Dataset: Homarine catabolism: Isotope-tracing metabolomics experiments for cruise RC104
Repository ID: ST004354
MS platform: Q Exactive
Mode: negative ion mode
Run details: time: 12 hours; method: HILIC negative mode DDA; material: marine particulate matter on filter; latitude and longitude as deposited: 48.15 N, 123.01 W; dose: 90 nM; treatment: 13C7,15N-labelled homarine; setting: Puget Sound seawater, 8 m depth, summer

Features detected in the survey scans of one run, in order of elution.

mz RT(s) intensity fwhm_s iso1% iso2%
112.998 1068 1.2e4 19 - -
66.008 1069 7.6e4 6 - -
304.886 1069 2.1e4 19 - -
261.913 1069 2.1e4 78 - -
295.887 1069 1.3e4 9 - -
98.035 1070 3.8e4 6 - -
161.046 1070 3.4e4 6 - -
121.028 1070 3.0e4 16 - -
133.031 1070 2.7e4 30 - -
135.019 1070 1.6e4 8 - -
72.992 1070 1.2e4 17 - -
153.029 1070 1.2e4 16 - -
61.115 1072 7.8e4 12 - -
270.065 1072 2.1e4 85 - -
250.963 1072 1.5e4 27 - -
129.054 1073 1.6e4 30 - -
61.025 1073 1.4e4 12 - -
208.949 1074 3.9e4 99 - -
61.003 1074 1.4e4 41 - -
152.034 1074 1.3e4 11 - -
61.017 1075 6.4e4 12 - -
201.077 1078 2.1e4 20 - -
156.056 1078 1.6e4 21 - -
212.026 1078 1.6e4 65 - -
117.044 1078 1.3e4 25 - -
306.899 1080 1.4e4 16 - -
157.010 1080 1.2e4 22 - -
120.019 1081 2.9e4 21 - -
61.998 1081 2.7e4 17 - -
232.924 1081 1.5e4 22 - -
340.916 1081 1.5e4 35 - -
122.071 1081 1.5e4 18 - -
141.029 1081 1.3e4 14 - -
94.963 1082 5.5e4 226 - -
190.073 1082 3.1e4 18 - -
205.073 1082 2.3e4 49 - -
147.030 1082 2.0e4 17 - -
288.958 1082 1.7e4 19 - -
262.413 1082 1.5e4 35 - -
121.003 1082 1.3e4 10 - -
158.035 1082 1.3e4 27 - -
177.041 1084 1.3e4 7 - -
212.874 1085 5.0e4 8 - -
89.013 1085 3.1e4 12 - -
123.019 1085 3.1e4 9 - -
185.082 1085 2.2e4 11 - -
184.062 1085 2.1e4 19 - -
176.046 1085 2.0e4 11 - -
200.057 1085 1.9e4 26 - -
158.071 1085 1.5e4 20 - -
125.071 1085 1.3e4 21 - -
183.067 1085 1.3e4 30 - -
176.057 1085 1.2e4 12 - -
61.115 1086 9.2e4 8 - -
90.008 1086 6.3e4 16 - -
211.279 1086 4.9e4 8 - -
203.093 1086 2.0e4 10 - -
254.912 1086 1.9e4 29 - -
203.928 1086 1.4e4 20 - -
199.956 1087 1.2e4 34 - -
121.028 1089 2.7e4 8 - -
160.953 1089 1.2e4 34 - -
154.061 1090 1.7e4 33 - -
322.918 1091 1.3e4 18 - -
114.985 1092 1.7e4 56 - -
284.890 1092 1.4e4 8 - -
271.900 1094 2.0e4 15 - -
274.922 1094 1.6e4 137 - -
136.978 1094 1.4e4 12 - -
290.955 1094 1.2e4 19 - -
61.115 1095 3.1e4 7 - -
84.019 1095 2.9e4 10 - -
262.901 1095 1.9e4 26 - -
356.894 1095 1.3e4 59 - -
102.987 1096 1.6e4 15 - -
97.003 1096 1.2e4 19 - -
275.907 1096 1.2e4 9 - -
61.036 1099 3.9e4 19 - -
212.133 1099 2.4e4 17 - -
101.023 1099 1.8e4 53 - -
212.361 1099 1.3e4 19 - -
231.968 1099 1.2e4 5 - -
212.017 1100 3.6e4 61 - -
242.922 1100 1.6e4 14 - -
211.786 1100 1.2e4 7 - -
108.019 1101 7.2e4 8 - -
160.051 1101 6.6e4 8 - -
66.008 1101 6.5e4 7 - -
115.013 1101 2.8e4 9 - -
174.077 1101 2.6e4 9 - -
184.062 1101 2.5e4 47 - -
176.046 1101 2.2e4 41 - -
200.093 1101 2.2e4 15 - -
204.088 1101 2.2e4 25 - -
162.030 1101 1.9e4 9 - -
135.019 1101 1.9e4 21 - -
203.093 1101 1.7e4 7 - -
84.044 1101 1.6e4 10 - -
176.057 1101 1.5e4 34 - -
296.897 1101 1.5e4 30 - -
180.077 1101 1.2e4 18 - -
191.093 1104 1.7e4 28 - -
61.115 1106 7.9e4 7 - -
275.891 1106 1.6e4 9 - -
147.055 1106 1.5e4 16 - -
249.912 1107 1.6e4 18 - -
262.912 1107 1.5e4 13 - -
61.017 1108 8.2e4 17 - -
110.023 1109 3.2e4 34 - -
67.029 1109 2.3e4 78 - -
225.089 1109 2.1e4 31 - -
121.028 1111 3.7e4 21 - -
222.914 1111 1.3e4 37 - -
192.975 1111 1.3e4 12 - -
61.115 1112 7.4e4 16 - -
300.924 1112 1.8e4 154 - -
220.944 1112 1.7e4 16 - -
135.038 1112 1.5e4 27 - -
150.958 1113 4.0e4 23 - -
274.909 1113 2.0e4 37 - -
340.916 1113 1.7e4 18 - -
273.925 1113 1.5e4 38 - -
61.003 1113 1.2e4 15 - -
95.979 1115 5.0e4 348 - -
145.097 1115 1.9e4 32 - -
117.045 1115 1.6e4 20 - -
107.037 1116 2.5e4 33 - -
162.077 1116 1.9e4 11 - -
92.959 1116 1.3e4 31 - -
137.046 1118 2.1e4 47 - -
154.061 1118 2.0e4 30 - -
142.040 1118 1.7e4 48 - -
206.162 1118 1.6e4 8 - -
253.902 1118 1.5e4 15 - -
66.008 1119 7.1e4 26 - -
125.071 1119 1.6e4 39 - -
159.030 1119 1.5e4 63 - -
158.955 1120 1.7e4 34 - -
316.901 1121 2.3e4 62 - -
61.013 1121 1.3e4 32 - -
143.035 1121 1.3e4 16 - -
245.913 1122 2.2e4 23 - -
94.040 1122 1.7e4 20 - -
122.071 1122 1.4e4 37 - -
179.057 1124 2.1e4 27 - -
304.886 1124 1.7e4 20 - -
254.913 1124 1.6e4 53 - -
265.909 1124 1.6e4 7 - -
203.928 1124 1.5e4 29 - -
298.903 1124 1.4e4 33 - -
251.921 1124 1.3e4 10 - -
79.029 1125 1.6e4 29 - -
158.071 1125 1.5e4 42 - -
85.039 1125 1.4e4 62 - -
322.918 1125 1.4e4 18 - -
262.413 1125 1.3e4 16 - -
232.964 1125 1.2e4 30 - -
112.050 1125 1.2e4 9 - -
108.019 1126 9.2e4 25 - -
98.035 1126 4.0e4 13 - -
135.055 1126 3.5e4 33 - -
104.024 1126 2.3e4 42 - -
121.028 1126 2.3e4 10 - -
115.014 1126 1.6e4 31 - -
155.045 1126 1.5e4 14 - -
94.912 1128 2.0e4 22 - -
200.953 1128 1.5e4 34 - -
61.017 1129 8.8e4 16 - -
61.036 1129 3.4e4 10 - -
230.104 1129 1.4e4 20 - -
158.955 1129 1.4e4 17 - -
148.062 1129 1.4e4 29 - -
211.066 1130 1.5e4 14 - -
108.044 1130 1.4e4 13 - -
72.008 1130 1.3e4 13 - -
221.943 1130 1.2e4 32 - -
212.238 1132 3.5e4 13 - -
220.944 1132 1.5e4 13 - -
230.954 1132 1.3e4 11 - -
63.991 1132 1.3e4 16 - -
183.067 1134 1.7e4 23 - -
153.029 1134 1.4e4 34 - -
84.044 1134 1.2e4 34 - -
61.115 1135 5.1e4 7 - -
187.930 1135 1.3e4 12 - -
274.944 1136 1.6e4 74 - -
232.924 1139 1.6e4 21 - -
157.010 1139 1.5e4 13 - -
122.966 1139 1.5e4 46 - -
66.008 1141 5.4e4 10 - -
76.987 1141 3.7e4 8 - -
76.003 1141 2.0e4 7 - -
194.969 1141 1.4e4 16 - -
61.115 1142 5.4e4 6 - -
198.955 1142 4.2e4 141 - -
288.908 1142 1.3e4 9 - -
242.423 1142 1.2e4 41 - -
150.958 1143 4.3e4 12 - -
121.028 1144 3.7e4 15 - -
184.006 1144 1.8e4 22 - -
